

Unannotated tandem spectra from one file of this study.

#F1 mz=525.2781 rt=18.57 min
ABUNDANT	525.280

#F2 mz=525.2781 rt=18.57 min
ABUNDANT	156.080 / 130.062 / 144.080 / 180.100 / 194.096 / 122.093 / 220.108 / 246.126 / 222.124 / 170.089 / 129.065 / 248.101 / 168.083 / 232.107
LESS ABUNDANT	231.103 / 193.081 / 150.085 / 218.097 / 207.108 / 307.141 / 233.108 / 221.113 / 226.083 / 234.115 / 274.120 / 206.100 / 172.102 / 154.068 / 146.094 / 194.057 / 182.105 / 306.153 / 145.079 / 219.101 / 208.096 / 167.078
